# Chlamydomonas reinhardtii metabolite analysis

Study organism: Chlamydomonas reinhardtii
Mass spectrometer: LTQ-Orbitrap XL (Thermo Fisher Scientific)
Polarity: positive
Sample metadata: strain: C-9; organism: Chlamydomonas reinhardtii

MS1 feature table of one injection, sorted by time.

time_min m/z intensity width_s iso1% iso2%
23.58 278.1532 4.2e4 21 - -
23.58 195.1289 4.1e4 52 - -
23.58 378.0457 4.0e4 81 - -
23.58 837.7796 4.0e4 50 159 -
23.58 811.3910 3.0e4 29 - -
23.64 324.0590 1.4e5 18 - -
23.64 469.0495 1.2e5 18 - -
23.64 224.0374 9.3e4 18 - -
23.64 170.0924 4.4e4 18 - -
23.64 810.9501 4.4e4 126 60 -
23.64 587.3035 4.2e4 112 - -
23.64 370.0736 4.1e4 20 - -
23.64 887.9145 3.7e4 29 - -
23.64 478.2514 3.2e4 24 - -
23.69 278.5724 2.9e4 84 - -
23.74 200.0406 1.6e5 17 - -
23.74 265.1117 1.1e5 38 - -
23.74 156.0722 1.0e5 11 - -
23.74 156.0708 6.7e4 17 - -
23.74 156.0824 5.6e4 11 - -
23.74 268.0281 4.6e4 11 - -
23.74 208.6344 4.5e4 44 - -
23.74 1017.0532 4.0e4 30 - -
23.74 887.9497 3.1e4 14 104 -
23.78 157.0738 1.2e5 19 - -
23.78 819.1857 1.0e5 19 - -
23.78 156.0807 8.4e4 16 - -
23.78 471.0590 7.3e4 16 - -
23.78 582.1647 5.8e4 11 - -
23.78 256.0015 4.2e4 14 - -
23.78 214.0439 3.5e4 16 - -
23.78 156.0865 3.3e4 13 - -
23.78 156.0846 3.3e4 13 - -
23.78 156.0672 2.9e4 16 - -
23.83 219.0828 7.5e4 28 - -
23.83 241.0108 6.0e4 19 - -
23.83 1023.4589 6.0e4 13 109 -
23.83 156.0831 4.5e4 16 - -
23.83 838.4480 4.3e4 47 - -
23.83 191.0485 4.1e4 22 - -
23.83 635.1411 3.7e4 33 - -
23.83 853.1832 3.6e4 10 - -
23.83 152.5844 3.3e4 24 - -
23.83 748.9010 3.2e4 30 - -
23.87 308.0811 1.5e5 30 30 -
23.87 308.0908 1.4e5 22 - -
23.87 601.2068 1.0e5 16 - -
23.87 214.5494 6.2e4 24 - -
23.87 841.1679 5.3e4 19 - -
23.87 373.2808 4.8e4 44 - -
23.87 1112.1867 4.7e4 25 - -
23.87 492.2381 4.4e4 33 - -
23.87 381.1502 3.4e4 19 - -
23.87 623.1887 3.2e4 13 - -
23.91 678.0367 8.1e4 47 119 -
23.91 214.0549 6.9e4 22 - -
23.91 175.1073 5.3e4 25 - -
23.91 492.7401 5.0e4 13 - -
23.91 1393.5354 4.8e4 14 55 -
23.91 184.0858 4.4e4 13 - -
23.91 175.1056 4.1e4 13 - -
23.91 158.0923 4.1e4 27 - -
23.91 157.1083 4.0e4 22 - -
23.91 392.2874 3.7e4 135 - -
23.91 524.0325 3.4e4 20 - -
23.91 163.5947 3.3e4 28 - -
23.96 371.2124 6.7e4 19 - -
23.96 1275.8081 5.1e4 19 61 -
23.96 908.4619 4.1e4 22 115 -
23.96 1057.3926 4.0e4 11 - -
23.96 255.1451 3.7e4 25 - -
23.96 877.1609 3.5e4 16 - -
24.00 175.1255 9.7e4 25 - -
24.00 1501.3376 7.5e4 17 39 -
24.00 332.5691 7.5e4 25 33 -
24.00 1012.3403 6.5e4 16 46 -
24.00 678.7056 6.0e4 56 - -
24.00 1182.2647 4.6e4 11 - -
24.00 1034.3227 4.1e4 17 - -
24.00 179.0902 3.7e4 25 - -
24.00 572.5650 3.4e4 13 - -
24.00 774.6321 3.4e4 30 - -
24.00 332.5802 3.4e4 25 - -
24.05 343.5463 1.2e5 35 30 -
24.05 360.0231 1.2e5 38 - -
24.05 334.1065 9.8e4 20 - -
24.05 882.1919 9.6e4 22 31 -
24.05 332.5522 8.8e4 27 - -
24.05 664.1445 8.5e4 35 23 -
24.05 541.1373 8.1e4 17 - -
24.05 446.0733 4.6e4 22 - -
24.05 460.7169 4.1e4 25 - -
24.05 1523.3200 4.1e4 17 - -
24.05 664.0661 4.1e4 17 - -
24.05 332.5466 4.0e4 25 - -
24.05 970.1926 4.0e4 20 80 -
24.05 332.5438 4.0e4 22 - -
24.05 297.7180 3.7e4 14 - -
24.05 202.0644 3.6e4 17 - -
24.05 1276.2691 3.2e4 17 - -
24.05 912.1728 3.1e4 27 - -
24.05 354.5439 3.0e4 25 - -
24.09 524.0577 1.2e5 27 - -
24.09 683.0897 8.0e4 17 41 -
24.09 461.0528 7.4e4 14 - -
24.09 1017.6530 6.8e4 19 83 -
24.09 1082.7273 5.6e4 17 98 -
24.09 829.2820 5.4e4 14 - -
24.09 851.2637 5.4e4 14 - -
24.09 1022.6299 4.9e4 17 74 -
24.09 344.5411 4.4e4 25 - -
24.09 968.2532 4.4e4 17 84 -
24.09 358.5236 4.0e4 30 - -
24.09 251.1607 3.8e4 32 - -
24.09 428.0365 3.4e4 27 - -
24.09 1327.7279 3.2e4 12 - -
24.09 983.0205 3.1e4 20 - -
24.09 580.0150 2.9e4 30 - -
24.14 169.5947 1.7e5 22 - -
24.14 1006.6622 1.6e5 14 80 -
24.14 718.0357 1.4e5 38 23 -
24.14 690.5718 1.2e5 20 - -
24.14 382.0201 1.2e5 32 31 -
24.14 1371.1900 9.4e4 19 46 -
24.14 170.0964 9.2e4 774 - -
24.14 762.0938 9.2e4 30 - -
24.14 776.0679 9.0e4 22 - -
24.14 1272.3902 8.3e4 35 61 27
24.14 664.0840 8.3e4 32 - -
24.14 1152.9604 7.8e4 27 118 -
24.14 332.5715 7.5e4 32 25 -
24.14 156.5869 6.7e4 24 - -
24.14 595.9877 5.7e4 30 - -
24.14 763.0333 4.6e4 30 - -
24.14 577.9772 3.9e4 19 - -
24.14 1381.1449 3.8e4 25 - -
24.14 664.0723 3.5e4 19 - -
24.14 839.4271 3.4e4 57 - -
24.14 1016.5516 3.0e4 50 - -
24.20 664.0923 9.3e4 35 24 -
24.20 711.7195 5.9e4 27 - -
24.20 810.3878 4.6e4 46 102 -
24.20 1393.1717 4.1e4 19 - -
24.20 785.1908 3.7e4 17 - -
24.20 712.3880 3.7e4 48 - -
24.20 784.0758 3.5e4 30 - -
24.20 774.2971 3.1e4 17 - -
24.24 810.4441 5.5e4 331 98 -
24.28 338.1821 1.0e5 24 - -
24.28 539.2696 9.6e4 33 55 -
24.28 1068.7241 7.0e4 10 93 -
24.28 854.1858 6.4e4 18 - -
24.28 166.1080 6.3e4 43 - -
24.28 235.1753 6.0e4 91 - -
24.28 1473.3319 4.2e4 15 - -
24.28 664.1693 3.8e4 35 - -
24.28 1037.5174 3.5e4 46 - -
24.28 664.0595 3.4e4 30 - -
24.28 876.1681 3.2e4 18 - -
24.28 1163.9520 3.1e4 35 117 -
24.32 310.1760 1.7e5 24 13 -
24.32 206.1519 1.2e5 43 29 -
24.32 411.2963 6.7e4 34 - -
24.32 432.0700 5.8e4 21 84 -
24.32 908.1998 3.9e4 18 - -
24.32 1143.9739 3.6e4 32 - -
24.32 810.7249 3.2e4 16 - -
24.32 821.2133 3.1e4 13 - -
24.32 202.1185 2.9e4 24 - -
24.37 956.3275 1.0e5 19 39 -
24.37 1247.8018 8.9e4 22 68 -
24.37 247.0375 6.2e4 25 - -
24.37 712.0537 5.2e4 41 - -
24.37 864.1411 4.5e4 22 - -
24.37 883.2747 4.4e4 16 89 -
24.37 932.2703 4.1e4 23 - -
24.37 424.5879 3.8e4 21 - -
24.37 174.1181 3.7e4 43 - -
24.37 1215.0231 3.4e4 13 126 -
24.37 333.0566 3.1e4 35 - -
24.37 174.0724 2.9e4 13 - -
24.41 883.4677 9.8e4 22 103 -
24.41 1080.2172 7.2e4 30 - -
24.41 611.0899 5.8e4 16 - -
24.41 991.3350 5.3e4 16 - -
24.41 505.0785 5.1e4 25 51 -
24.41 1081.5531 4.1e4 48 - -
24.41 347.1375 3.8e4 14 - -
24.41 1126.0432 2.9e4 17 - -
24.45 624.4043 9.1e4 19 102 -
24.45 189.1346 8.8e4 25 - -
24.45 511.6070 6.9e4 44 - -
24.45 293.2182 6.9e4 16 - -
24.45 746.3189 6.6e4 22 - -
24.45 306.0484 5.8e4 14 - -
24.45 890.9389 3.6e4 72 - -
24.45 843.3527 3.6e4 17 90 -
24.45 331.2087 3.6e4 31 - -
24.45 169.0947 3.1e4 20 - -
24.50 156.0933 7.1e4 25 - -
24.50 359.1639 3.7e4 23 - -
24.55 259.0640 6.0e4 28 - -
24.55 304.1977 6.0e4 24 - -
24.55 235.1759 4.7e4 36 - -
24.55 787.1681 4.4e4 82 - -
24.55 846.4348 4.4e4 467 - -
24.55 831.3354 3.5e4 469 - -
24.55 829.8908 3.2e4 66 - -
24.60 160.0842 7.0e4 19 - -
24.60 840.2980 5.9e4 16 - -
24.60 810.3794 4.9e4 135 89 -
24.60 188.1155 4.9e4 38 - -
24.60 760.2983 3.9e4 18 - -
24.65 420.0413 6.6e4 67 31 -
24.65 150.0760 6.4e4 49 - -
24.65 511.9413 5.9e4 44 54 -
24.65 862.2799 4.2e4 19 - -
24.65 1037.8512 3.6e4 34 - -
24.71 439.1010 5.6e4 79 19 -
24.71 267.1556 3.9e4 27 - -
24.71 150.5278 3.8e4 13 - -
24.71 678.2828 3.6e4 22 - -
24.71 187.1189 2.9e4 28 - -
24.76 818.4121 5.7e4 172 - -
24.76 1013.3170 5.7e4 16 - -
24.76 419.6921 2.9e4 22 - -
24.76 891.4402 2.9e4 193 - -
24.82 158.9640 1.7e5 112 - -
24.82 152.1049 1.6e5 32 - -
24.82 786.1646 1.5e5 96 - -
24.82 808.1467 5.4e4 54 - -
24.82 845.9331 4.7e4 132 - -
24.82 320.0344 3.4e4 22 - -
24.82 875.4479 3.2e4 225 - -
24.87 549.1339 1.9e5 19 17 -
24.87 275.5721 4.2e4 22 - -
24.87 438.0904 3.1e4 13 - -
24.92 647.3489 1.5e5 32 72 -
24.92 553.5954 1.3e5 384 - -
24.92 303.2025 4.3e4 32 - -
24.92 866.8920 3.0e4 147 - -
24.97 226.9515 1.2e5 119 - -
24.97 833.3993 5.5e4 145 - -
24.97 294.9388 3.3e4 48 - -
25.03 480.7589 1.8e5 29 45 -
25.03 818.9136 4.7e4 384 - -
25.03 661.7047 3.7e4 29 - -
25.13 468.1823 6.4e4 16 - -
25.13 171.5922 5.4e4 22 - -
25.13 184.1024 3.7e4 26 - -
25.13 720.2935 3.5e4 22 - -
25.19 832.8978 1.4e5 125 - -
25.19 422.1056 8.9e4 19 - -
25.19 661.3702 4.8e4 42 - -
25.19 378.0425 4.4e4 204 - -
25.19 866.3903 4.0e4 58 - -
25.24 285.1192 1.1e5 22 - -
25.24 937.9482 3.3e4 19 76 -
25.29 484.1165 8.8e4 23 - -
25.29 243.0635 7.6e4 26 - -
25.29 870.3089 5.5e4 26 - -
25.29 243.0885 5.3e4 22 - -
25.29 167.0706 4.7e4 32 - -
25.29 892.2907 4.6e4 16 - -
25.29 243.5598 4.3e4 26 - -
25.29 187.6235 3.8e4 36 - -
25.35 172.1080 4.3e4 23 - -
25.35 987.2393 4.2e4 29 - -
25.51 919.2516 1.6e5 29 31 -
25.51 1540.5192 1.1e5 64 - -
25.51 1026.8472 4.8e4 55 - -
25.51 929.2069 4.6e4 26 - -
25.51 1241.0102 3.7e4 48 - -
25.51 1550.7584 3.5e4 71 - -
25.56 811.2716 1.7e5 20 36 -
25.56 367.1954 1.4e5 26 32 -
25.56 426.1291 1.1e5 26 39 -
25.56 1679.5388 1.0e5 20 59 28
25.56 882.1934 7.5e4 23 48 -
25.56 1657.5573 6.5e4 16 73 -
25.56 927.2590 6.4e4 29 39 -
25.56 628.8260 6.0e4 26 - -
25.56 1397.8709 5.8e4 16 - -
25.56 667.2291 5.6e4 13 - -
25.56 1437.5548 5.5e4 29 58 -
25.56 950.3558 5.4e4 23 - -
25.56 649.2187 5.1e4 16 - -
25.56 1397.6703 4.8e4 20 - -
25.56 867.2378 4.4e4 29 - -
25.56 1701.6465 4.4e4 19 69 -
25.56 1397.4707 4.0e4 20 - -
25.56 1397.2692 3.9e4 23 - -
25.56 856.2413 3.7e4 20 128 -
25.56 1541.0208 3.7e4 45 - -
25.56 629.5782 3.4e4 61 - -
25.56 909.2226 3.3e4 26 - -
25.56 1241.8132 3.1e4 99 - -
25.56 1235.5432 3.0e4 29 135 -
25.56 755.7337 2.9e4 48 89 -
25.62 1026.3463 4.2e4 45 161 -
25.62 166.1080 3.6e4 19 - -
25.62 1242.5971 3.5e4 42 - -
25.62 979.4479 3.3e4 13 - -
25.62 689.2112 3.2e4 13 - -
25.67 1544.5112 5.0e4 38 159 -
25.67 1241.2111 4.9e4 48 - -
25.67 158.1049 4.7e4 16 - -
25.67 331.2086 3.6e4 26 - -
25.67 266.1475 3.4e4 29 - -
25.67 1545.7634 3.3e4 64 - -
25.73 1231.2137 1.6e5 64 - -
25.73 1538.7644 6.7e4 55 - -
25.73 657.0328 5.2e4 45 - -
25.73 267.1556 4.4e4 29 - -
25.73 1236.0109 3.9e4 58 - -
25.73 743.0323 3.5e4 35 - -
25.73 1551.0091 3.5e4 61 66 64
25.78 235.1849 7.1e4 93 - -
25.78 629.3275 6.2e4 61 - -
25.78 1241.4112 5.5e4 64 - -
25.78 657.3671 3.0e4 39 - -
25.83 1146.7539 1.0e5 71 - -
25.83 227.1138 8.3e4 26 - -
25.83 209.9460 7.7e4 115 - -
25.83 1545.2627 7.4e4 55 - -
25.83 216.1706 7.1e4 38 - -
25.83 629.0768 6.9e4 61 - -
25.83 202.6288 4.6e4 29 - -
25.83 493.5668 4.1e4 26 - -
25.83 1241.6120 3.9e4 64 - -
25.83 1035.6666 3.7e4 42 - -
25.83 235.1689 3.2e4 32 - -
25.83 304.8942 3.0e4 32 - -
25.88 732.3034 1.4e5 19 28 -
25.88 235.1745 6.7e4 64 - -
25.88 1026.5130 6.4e4 42 68 -
25.88 656.6986 5.7e4 55 - -
25.88 1550.5073 5.2e4 45 - -
25.88 739.8468 3.3e4 26 - -
25.88 701.2723 3.2e4 19 - -
25.88 1236.2105 3.0e4 64 - -
25.88 589.0442 3.0e4 77 - -
25.88 1550.2567 2.9e4 80 123 -
25.94 165.1002 9.6e4 22 - -
25.94 159.1002 3.6e4 45 - -
25.94 1236.8120 3.0e4 26 - -
25.94 634.8205 2.9e4 29 63 -
25.99 150.0761 6.9e4 77 - -
25.99 1545.5132 6.2e4 61 - -
26.05 1544.7616 7.1e4 48 - -
26.05 1035.4992 4.2e4 61 - -
26.05 170.5844 2.9e4 26 - -
26.10 337.6824 5.1e4 26 - -
26.10 1098.4566 5.1e4 23 48 -
26.10 703.1904 4.7e4 13 - -
26.10 1236.4111 3.7e4 61 - -
26.15 268.1379 5.0e4 22 - -
26.15 1212.2011 3.0e4 23 - -
26.20 1235.2141 5.0e4 48 - -
26.26 847.3301 5.9e4 16 35 -
26.26 1235.4147 5.2e4 22 - -
26.31 284.1352 8.4e4 26 - -
26.31 378.0435 4.7e4 90 - -
26.31 240.1318 4.6e4 22 - -
26.31 843.4539 4.1e4 119 57 -
26.31 271.0537 3.7e4 22 - -
26.36 1235.0143 4.4e4 38 - -
26.36 270.5575 3.9e4 26 - -
26.36 1209.1989 3.4e4 29 - -
26.42 235.1858 7.0e4 140 - -
26.42 235.1751 6.4e4 99 - -
26.42 235.1758 6.0e4 22 - -
26.42 810.9533 4.8e4 302 50 -
26.42 1230.4988 3.7e4 28 - -
26.42 810.4686 3.0e4 45 87 -
26.47 304.1614 1.8e5 22 13 -
26.47 174.1600 8.7e4 25 - -
26.47 162.0358 6.6e4 16 - -
26.47 152.0923 5.4e4 22 - -
26.47 810.3768 4.9e4 61 90 -
26.47 1242.5973 3.5e4 25 - -
26.47 343.0503 3.5e4 16 - -
26.47 1234.8138 3.3e4 90 78 -
26.47 405.0092 3.2e4 112 - -
26.47 171.5740 3.1e4 13 - -
26.47 275.1348 3.1e4 22 - -
26.47 811.3788 2.9e4 167 - -
26.53 424.2293 1.5e5 22 28 -
26.53 551.8531 5.1e4 61 - -
26.53 1002.3510 3.7e4 29 - -
26.53 216.6136 3.2e4 22 - -
26.53 330.1587 3.0e4 19 - -
26.58 276.1553 1.8e5 32 11 -
26.58 336.1205 5.8e4 41 - -
26.58 160.0842 5.7e4 22 - -
26.58 558.2486 3.1e4 96 - -
26.63 232.1404 1.7e5 48 - -
26.63 1238.0124 7.2e4 48 - -
26.63 179.6078 4.2e4 48 - -
26.63 562.8375 3.1e4 115 - -
